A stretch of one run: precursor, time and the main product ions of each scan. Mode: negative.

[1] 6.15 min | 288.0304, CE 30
59.014 100
185.963 4
203.973 9
227.973 14
228.979 3

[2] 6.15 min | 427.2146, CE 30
59.014 17
75.009 38
351.327 10
427.216 100

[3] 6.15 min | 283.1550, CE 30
283.184 1
283.198 1
283.264 100
283.347 1

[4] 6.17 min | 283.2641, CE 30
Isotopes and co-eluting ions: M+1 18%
283.184 1
283.199 1
283.264 100
283.347 1

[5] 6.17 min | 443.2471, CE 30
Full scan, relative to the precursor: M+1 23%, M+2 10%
359.153 100
360.154 4
427.216 57
428.216 3
443.247 5

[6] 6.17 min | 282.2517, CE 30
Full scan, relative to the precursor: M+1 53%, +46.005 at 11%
51.603 6
53.620 7
91.157 8
130.935 7
156.106 8
282.252 100

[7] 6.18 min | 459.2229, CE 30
59.014 100
86.926 24
283.266 56
343.139 27
459.227 53

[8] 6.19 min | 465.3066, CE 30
57.035 28
59.014 100
61.988 51
87.009 26
283.264 40

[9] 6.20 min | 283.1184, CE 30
283.183 1
283.264 100
283.347 1

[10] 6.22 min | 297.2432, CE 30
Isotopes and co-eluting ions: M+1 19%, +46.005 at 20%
215.093 6
297.243 100

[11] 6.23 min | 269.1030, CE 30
68.939 93
72.993 100
114.123 81
225.148 94

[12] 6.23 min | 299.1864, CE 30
59.014 75
77.902 37
87.009 70
128.049 29
139.956 30
217.002 55
299.189 100

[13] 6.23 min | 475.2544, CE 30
59.014 100
70.051 32
97.066 37
113.061 39

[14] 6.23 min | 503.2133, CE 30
59.014 100
62.065 32
113.060 36
187.198 32
237.257 33
503.213 80

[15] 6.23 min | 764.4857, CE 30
124.269 80
132.821 80
244.002 81
269.248 100

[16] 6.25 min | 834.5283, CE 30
125.909 5
168.043 7
213.245 4
213.999 4
249.187 14
275.201 63
277.217 100
303.234 15
760.493 18

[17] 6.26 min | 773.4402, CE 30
126.859 9
157.004 9
196.039 14
223.134 23
257.228 12
277.218 33
281.248 68
282.253 43
283.267 19
293.211 100
294.216 54
296.236 11
301.218 36
301.330 10
309.206 11
479.290 10
480.313 9
763.759 10

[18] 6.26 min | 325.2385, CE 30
60.055 40
142.129 42
270.240 51
281.214 56
325.238 100

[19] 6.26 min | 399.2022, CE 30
59.014 100
78.688 33
87.008 43
92.376 32
166.384 34
383.297 38

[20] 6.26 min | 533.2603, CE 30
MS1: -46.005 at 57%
57.035 78
59.014 100
81.051 81
87.009 79
97.066 92
223.907 69
294.152 80
396.758 70
519.455 68

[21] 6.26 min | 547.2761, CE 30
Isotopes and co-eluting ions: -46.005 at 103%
61.989 100
87.009 83
97.066 72
100.934 69
113.061 53
143.073 56
169.211 62
369.936 52
516.268 54

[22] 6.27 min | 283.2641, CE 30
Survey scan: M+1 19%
283.183 1
283.264 100
283.347 1

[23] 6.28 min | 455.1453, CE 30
59.014 28
65.909 9
84.108 9
99.024 8
156.896 11
248.067 9
423.155 100

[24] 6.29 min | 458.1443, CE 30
52.048 8
59.014 13
61.989 23
74.996 10
102.863 8
125.913 8
159.893 14
202.933 9
426.154 100

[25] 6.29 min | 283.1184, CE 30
283.183 1
283.264 100
283.347 1

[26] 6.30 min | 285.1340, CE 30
59.014 100

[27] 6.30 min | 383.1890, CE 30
59.014 36
76.916 23
116.929 30
146.003 20
283.264 36
328.262 21
383.191 100

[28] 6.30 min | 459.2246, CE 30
59.014 54
61.988 11
223.945 11
283.265 57
393.038 9
427.154 100
428.158 22
450.454 10
459.227 38

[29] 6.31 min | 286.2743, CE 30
59.014 15
87.009 6
98.990 5
286.274 100

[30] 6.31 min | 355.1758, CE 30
59.014 89
87.008 100
133.998 79
255.193 78

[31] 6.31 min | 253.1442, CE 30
209.155 100

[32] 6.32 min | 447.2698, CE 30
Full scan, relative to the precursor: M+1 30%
59.014 30
141.017 40
185.097 7
283.264 100
365.268 82

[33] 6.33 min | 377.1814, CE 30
52.486 48
59.014 100
71.659 46
77.759 46
127.610 52

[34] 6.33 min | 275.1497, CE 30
59.014 76
87.009 29
99.045 42
102.969 25
143.072 55
193.904 27
275.153 100

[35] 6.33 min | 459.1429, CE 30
59.014 100
283.265 83
293.158 21
427.156 27

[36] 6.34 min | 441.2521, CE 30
59.014 61
269.167 33
278.040 34
333.729 29
441.253 100

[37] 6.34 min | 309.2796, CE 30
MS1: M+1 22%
309.184 1
309.206 1
309.280 100
309.375 1

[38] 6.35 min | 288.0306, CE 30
59.014 100
185.963 5
203.973 9
227.973 13
228.982 3

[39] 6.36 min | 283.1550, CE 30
283.264 100
283.347 1

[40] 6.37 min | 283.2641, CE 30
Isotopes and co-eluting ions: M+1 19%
283.264 100
283.347 1

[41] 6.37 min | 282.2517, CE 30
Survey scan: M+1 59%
63.104 5
89.622 5
90.383 6
110.650 5
192.550 6
201.027 6
261.911 6
282.252 100

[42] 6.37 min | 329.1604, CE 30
52.928 25
57.034 37
57.892 26
59.014 100
67.962 31
87.009 43
143.071 47
329.163 93

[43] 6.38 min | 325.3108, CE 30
54.018 13
122.894 12
143.954 12
281.215 14
325.314 100

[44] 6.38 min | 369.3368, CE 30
59.014 8
99.009 20
146.882 5
323.333 18
369.341 100

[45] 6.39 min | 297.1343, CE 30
215.095 100

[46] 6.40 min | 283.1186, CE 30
282.252 1
283.199 1
283.264 100
283.346 1

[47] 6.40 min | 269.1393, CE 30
269.141 11
269.177 21
269.213 94
269.249 100

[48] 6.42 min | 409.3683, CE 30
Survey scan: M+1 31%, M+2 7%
212.847 1
409.369 100

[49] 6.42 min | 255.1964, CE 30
173.046 8
255.197 100

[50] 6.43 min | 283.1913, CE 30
283.199 1
283.264 100
283.347 1

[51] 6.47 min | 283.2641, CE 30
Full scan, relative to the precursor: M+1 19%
283.199 1
283.264 100
283.346 1

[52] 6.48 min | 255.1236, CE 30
255.124 1
255.162 1
255.197 11
255.232 100
255.260 2

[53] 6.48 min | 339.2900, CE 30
61.896 9
67.094 10
120.856 9
183.902 9
305.815 9
329.274 8
339.288 100

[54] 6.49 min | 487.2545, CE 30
59.014 100
60.624 32
87.009 51
129.203 34
136.660 32
269.858 36
413.593 37

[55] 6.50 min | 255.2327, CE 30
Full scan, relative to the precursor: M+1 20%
87.009 1
255.232 100

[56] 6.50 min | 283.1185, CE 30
282.253 1
283.199 1
283.264 100
283.347 1

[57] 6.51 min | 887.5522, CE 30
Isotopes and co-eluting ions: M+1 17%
168.043 8
228.907 4
257.228 17
258.231 18
258.997 3
259.233 9
301.217 73
301.257 6
302.221 100
302.264 7
303.223 52
304.227 12
465.280 4
501.014 4
527.304 6
528.301 6
812.518 9
813.516 20

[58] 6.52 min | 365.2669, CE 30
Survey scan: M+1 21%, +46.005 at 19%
59.014 22
98.927 7
283.264 100
311.059 9
365.269 26

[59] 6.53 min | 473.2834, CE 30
59.014 40
76.017 6
87.008 12
331.038 6
473.283 100

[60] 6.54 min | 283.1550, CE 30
283.198 1
283.264 100
283.347 1

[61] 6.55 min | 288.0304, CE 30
59.014 100
61.991 2
65.900 2
185.964 4
203.973 11
207.255 2
227.974 15
228.981 3

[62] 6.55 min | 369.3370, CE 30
59.014 100
99.009 81
281.263 77
299.208 76

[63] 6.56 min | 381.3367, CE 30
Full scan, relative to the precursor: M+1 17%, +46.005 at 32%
53.614 13
97.642 11
166.399 12
202.154 11
381.340 100

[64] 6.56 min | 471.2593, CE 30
59.014 100
117.890 34
266.899 34
428.716 36
471.253 40

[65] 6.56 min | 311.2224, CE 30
242.841 29
311.223 100

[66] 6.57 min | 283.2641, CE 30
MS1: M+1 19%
283.155 1
283.197 1
283.264 100
283.347 1

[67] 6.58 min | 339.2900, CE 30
57.991 7
102.017 7
321.114 8
339.288 100

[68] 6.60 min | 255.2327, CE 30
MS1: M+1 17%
255.123 1
255.161 1
255.197 12
255.232 100
255.260 2
255.286 1
255.303 1

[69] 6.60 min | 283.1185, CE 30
99.045 100

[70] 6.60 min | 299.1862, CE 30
57.035 47
59.014 79
87.009 52
164.103 35
299.188 100

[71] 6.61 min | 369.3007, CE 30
59.014 54
99.009 33
277.005 32
369.296 100

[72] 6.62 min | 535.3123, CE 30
64.308 45
79.660 42
165.089 53
339.327 100

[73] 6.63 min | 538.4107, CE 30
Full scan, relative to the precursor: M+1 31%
99.009 100
100.012 17

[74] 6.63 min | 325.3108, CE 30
67.031 9
71.090 10
267.284 9
281.214 15
325.315 100

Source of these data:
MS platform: Thermo Orbitrap ID-X Tribrid
Run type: pooled QC
Method: negative mode lipidomics, C18
This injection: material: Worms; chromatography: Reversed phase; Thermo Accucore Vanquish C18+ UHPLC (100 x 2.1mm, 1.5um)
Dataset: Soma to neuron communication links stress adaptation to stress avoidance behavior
